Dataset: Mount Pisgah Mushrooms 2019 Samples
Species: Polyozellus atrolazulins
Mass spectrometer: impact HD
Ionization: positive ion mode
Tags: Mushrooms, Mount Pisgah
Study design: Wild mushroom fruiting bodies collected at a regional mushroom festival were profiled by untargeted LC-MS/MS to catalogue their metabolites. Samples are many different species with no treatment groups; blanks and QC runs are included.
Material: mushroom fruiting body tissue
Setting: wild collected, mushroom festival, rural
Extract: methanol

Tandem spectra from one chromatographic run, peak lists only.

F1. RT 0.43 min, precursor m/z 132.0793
>60%: 86.0691
5-25%: 105.0197, 104.0299, 103.0289, 102.0219, 95.0237, 87.0724, 77.0114, 69.0411
<5%: 71.0192

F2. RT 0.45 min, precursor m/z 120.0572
>60%: 103.0289
25-60%: 105.0191, 91.0277, 77.0103
5-25%: 120.0569, 118.0421, 104.0310, 102.0206, 95.0224
<5%: 92.0307

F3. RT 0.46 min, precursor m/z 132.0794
>60%: 103.0291, 86.0698
25-60%: 105.0192, 77.0107
5-25%: 130.0403, 104.0327, 102.0219, 95.0217, 71.0196, 70.0364

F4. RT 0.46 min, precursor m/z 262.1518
>60%: 85.0014
25-60%: 262.1515, 200.1117
5-25%: 228.1089, 145.0280, 144.0803, 132.0788, 131.0351, 120.0574, 86.0699

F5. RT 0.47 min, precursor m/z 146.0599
>60%: 86.0332
25-60%: 84.0165
5-25%: 144.0255, 126.0139, 113.0053, 111.9968, 103.0289, 98.0331, 87.0167, 77.0104

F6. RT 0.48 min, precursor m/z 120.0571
>60%: 103.0288, 77.0107
25-60%: 105.0196, 95.0227, 91.0276
5-25%: 120.0571, 118.0423, 104.0326, 102.0212, 78.0141

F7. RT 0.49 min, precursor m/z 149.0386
>60%: 103.0285
25-60%: 105.0205, 84.0164, 77.0108
5-25%: 104.0358, 96.0270, 95.0237, 92.0279, 91.0281, 79.0264

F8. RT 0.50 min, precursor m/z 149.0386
>60%: 103.0286, 77.0104
25-60%: 105.0202, 95.0216, 84.0171, 79.0265
5-25%: 121.0410, 104.0340, 96.0273, 91.0274

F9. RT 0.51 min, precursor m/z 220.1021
>60%: 158.0400, 132.0218, 130.0421
25-60%: 175.0676, 157.0549, 124.0530
5-25%: 142.0640, 97.9990, 90.0271, 85.0024

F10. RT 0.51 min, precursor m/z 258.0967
>60%: 184.0549, 124.9765, 124.0159, 104.0819
5-25%: 258.0979, 166.0428, 120.0580, 105.0854, 98.9579, 86.0698

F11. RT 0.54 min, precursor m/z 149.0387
>60%: 103.0286
25-60%: 105.0197, 95.0233, 84.0170, 79.0262, 77.0108
5-25%: 102.0198, 96.0289, 93.0420, 91.0303

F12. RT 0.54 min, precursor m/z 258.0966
>60%: 184.0553, 124.9765, 104.0816
25-60%: 124.0160
5-25%: 166.0418, 105.0838, 98.9587, 86.0696
<5%: 258.0956, 185.0580

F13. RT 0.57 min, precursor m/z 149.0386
>60%: 103.0285
25-60%: 105.0187, 77.0105
5-25%: 95.0231, 91.0270, 85.0162, 84.0176, 79.0262, 67.0265
<5%: 73.9680

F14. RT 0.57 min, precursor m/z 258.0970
>60%: 124.9765, 104.0819
25-60%: 184.0544
5-25%: 258.0963, 166.0433, 124.0163, 98.9590, 86.0695
<5%: 185.0574, 105.0843

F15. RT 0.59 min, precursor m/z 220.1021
>60%: 158.0396, 132.0222, 130.0422
25-60%: 157.0556, 124.0527, 119.0483
5-25%: 175.0661, 158.0758, 97.9976, 90.0284

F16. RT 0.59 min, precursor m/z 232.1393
>60%: 85.0012
5-25%: 232.1402, 173.0606, 144.0819, 84.0550
<5%: 187.0687, 158.0388, 86.0695, 86.0329, 86.0043

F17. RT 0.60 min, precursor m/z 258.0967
>60%: 184.0552, 124.9768, 104.0819
25-60%: 86.0695
5-25%: 166.0428, 124.0155, 98.9586
<5%: 258.0960, 179.0517, 125.9797

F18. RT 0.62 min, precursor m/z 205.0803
>60%: 146.0388, 118.0413
25-60%: 144.0591, 143.0512, 132.0581
5-25%: 188.0522, 170.0406, 142.0436, 130.0425, 115.0304

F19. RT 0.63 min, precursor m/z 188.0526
>60%: 143.0511, 118.0411
25-60%: 146.0385, 144.0582, 115.0302
5-25%: 170.0399, 142.0433, 119.0447, 117.0340, 91.0277

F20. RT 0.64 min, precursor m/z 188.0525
>60%: 143.0511, 118.0411
25-60%: 146.0385, 144.0582, 115.0299
5-25%: 170.0408, 142.0432, 117.0346, 116.0363, 91.0274

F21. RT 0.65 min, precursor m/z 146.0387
>60%: 117.0337, 91.0274
25-60%: 144.0581, 143.0508, 118.0409
5-25%: 116.0317, 115.0298, 92.0312, 90.0189, 84.0163

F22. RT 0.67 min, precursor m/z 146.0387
>60%: 118.0400, 117.0336, 91.0278
25-60%: 144.0585, 143.0513, 115.0308
5-25%: 116.0317, 92.0312, 89.0116, 84.0168

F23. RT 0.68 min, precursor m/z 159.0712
>60%: 132.0579, 130.0426, 117.0325, 115.0307
25-60%: 142.0436
5-25%: 159.0707, 143.0495, 131.0491, 116.0306, 112.0875

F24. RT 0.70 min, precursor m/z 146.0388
>60%: 117.0331, 91.0276
25-60%: 144.0588, 143.0514, 118.0411, 115.0301
5-25%: 127.0308, 116.0339, 90.0194, 84.0165

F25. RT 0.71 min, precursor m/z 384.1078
>60%: 252.0593, 188.0520
25-60%: 146.0386
5-25%: 234.0466, 206.0512, 205.0809, 192.0339, 189.0557, 162.0573, 136.0391

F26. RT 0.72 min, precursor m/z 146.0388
>60%: 118.0406, 117.0340, 91.0278
25-60%: 144.0587, 143.0513, 115.0299
5-25%: 119.0451, 116.0341, 92.0322, 84.0173

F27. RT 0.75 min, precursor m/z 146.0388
>60%: 117.0341, 91.0274
25-60%: 144.0578, 143.0515, 118.0413
5-25%: 116.0320, 115.0306, 90.0206, 89.0123, 84.0173

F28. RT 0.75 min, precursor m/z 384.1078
>60%: 252.0585
25-60%: 188.0521
5-25%: 253.0611, 234.0464, 206.0504, 192.0337, 189.0547, 162.0573, 146.0386, 136.0396

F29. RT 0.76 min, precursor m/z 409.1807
>60%: 188.0526
25-60%: 146.0387
5-25%: 205.0804, 189.0565, 159.0710, 144.0595
<5%: 206.0833, 170.0411, 147.0410, 118.0416

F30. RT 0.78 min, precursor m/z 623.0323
>60%: 623.0304, 540.0036
25-60%: 477.9872
5-25%: 558.0144, 475.9905, 455.9800, 415.9653, 413.9719, 393.9634, 188.0530
